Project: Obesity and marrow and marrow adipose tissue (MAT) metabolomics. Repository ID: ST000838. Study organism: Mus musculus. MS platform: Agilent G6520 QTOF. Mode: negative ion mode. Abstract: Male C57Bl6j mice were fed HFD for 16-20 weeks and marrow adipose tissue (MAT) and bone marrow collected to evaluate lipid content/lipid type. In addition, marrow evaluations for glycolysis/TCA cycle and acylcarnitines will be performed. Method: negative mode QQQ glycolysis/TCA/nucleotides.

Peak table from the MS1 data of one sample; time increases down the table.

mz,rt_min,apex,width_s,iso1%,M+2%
311.907,13.22,6.9e2,23,-,-
365.890,13.22,6.2e2,65,-,-
294.891,13.22,5.3e2,7,-,-
338.896,13.22,4.2e2,7,-,-
259.922,13.22,4.1e2,12,-,-
529.289,13.24,8.0e2,38,-,-
490.279,13.24,4.8e2,8,-,-
130.087,13.24,4.3e2,16,-,-
116.072,13.26,7.9e2,43,-,-
444.244,13.26,6.2e2,15,-,-
250.978,13.26,5.6e2,11,-,-
331.106,13.26,5.4e2,10,-,-
543.278,13.26,4.0e2,8,-,-
671.337,13.26,3.9e2,9,-,-
141.018,13.26,3.8e2,35,-,-
172.840,13.26,3.7e2,18,-,-
153.868,13.27,7.2e2,12,-,-
309.100,13.27,6.8e2,11,-,-
317.099,13.27,4.5e2,7,-,-
350.863,13.27,4.2e2,19,-,-
471.943,13.31,6.1e2,43,-,-
316.065,13.31,5.6e2,7,-,-
290.908,13.32,7.4e2,8,-,-
389.124,13.34,4.3e2,8,-,-
241.216,13.36,5.0e2,26,-,-
261.060,13.36,4.6e2,20,-,-
661.371,13.36,3.9e2,17,-,-
314.905,13.36,3.8e2,21,-,-
541.272,13.36,3.7e2,8,-,-
198.955,13.39,7.8e2,20,-,-
663.339,13.39,5.9e2,7,-,-
248.045,13.39,5.6e2,21,-,-
269.249,13.39,4.3e2,21,-,-
293.894,13.40,6.9e2,31,-,-
316.061,13.40,5.6e2,12,-,-
419.216,13.40,4.7e2,6,-,-
673.344,13.40,3.6e2,16,-,-
352.858,13.42,6.0e2,59,-,-
176.045,13.42,5.4e2,48,-,-
778.016,13.42,4.7e2,9,-,-
119.031,13.44,4.5e2,9,-,-
502.267,13.45,4.9e2,10,-,-
119.036,13.49,6.8e2,13,-,-
662.102,13.49,6.7e2,12,-,-
253.018,13.49,6.0e2,7,-,-
168.989,13.50,5.9e2,45,-,-
257.935,13.50,5.0e2,6,-,-
736.032,13.50,3.8e2,13,-,-
388.132,13.52,6.9e2,24,-,-
527.277,13.52,5.8e2,32,-,-
513.289,13.52,5.4e2,8,-,-
671.333,13.52,3.9e2,22,-,-
347.089,13.55,4.9e2,20,-,-
472.252,13.57,6.8e2,44,-,-
316.062,13.57,5.2e2,20,-,-
212.929,13.57,3.5e2,13,-,-
257.929,13.59,5.0e2,15,-,-
473.265,13.59,4.9e2,21,-,-
727.355,13.59,3.9e2,17,-,-
486.254,13.62,6.2e2,29,-,-
253.218,13.62,5.2e2,65,-,-
365.890,13.62,5.1e2,23,-,-
155.866,13.62,4.9e2,6,-,-
504.282,13.62,4.6e2,19,-,-
490.285,13.62,4.4e2,9,-,-
673.341,13.62,4.2e2,10,-,-
515.286,13.64,7.4e2,29,-,-
269.902,13.64,3.6e2,9,-,-
513.295,13.65,7.6e2,38,-,-
259.925,13.65,3.6e2,6,-,-
471.944,13.67,5.0e2,23,-,-
445.236,13.67,4.4e2,25,-,-
329.095,13.69,5.8e2,40,-,-
505.273,13.69,4.6e2,9,-,-
172.842,13.69,3.6e2,10,-,-
288.067,13.72,5.9e2,24,-,-
257.935,13.72,4.9e2,16,-,-
442.869,13.72,4.7e2,26,-,-
585.345,13.74,4.8e2,5,-,-
201.801,13.74,3.5e2,23,-,-
491.282,13.74,3.4e2,7,-,-
635.356,13.75,6.3e2,57,-,-
530.314,13.75,5.2e2,36,-,-
463.268,13.77,7.8e2,17,-,-
250.979,13.77,5.6e2,16,-,-
532.302,13.77,4.4e2,8,-,-
289.096,13.77,4.3e2,10,-,-
531.296,13.79,5.0e2,31,-,-
236.921,13.80,3.9e2,9,-,-
516.281,13.80,3.6e2,7,-,-
367.065,13.82,3.6e2,8,-,-
311.906,13.84,6.9e2,29,-,-
314.907,13.84,5.3e2,44,-,-
471.262,13.84,4.3e2,18,-,-
372.137,13.84,4.0e2,14,-,-
210.999,13.85,7.8e2,11,-,-
130.087,13.85,5.1e2,10,-,-
415.185,13.85,4.2e2,11,-,-
132.868,13.85,4.2e2,26,-,-
173.957,13.87,6.0e2,13,-,-
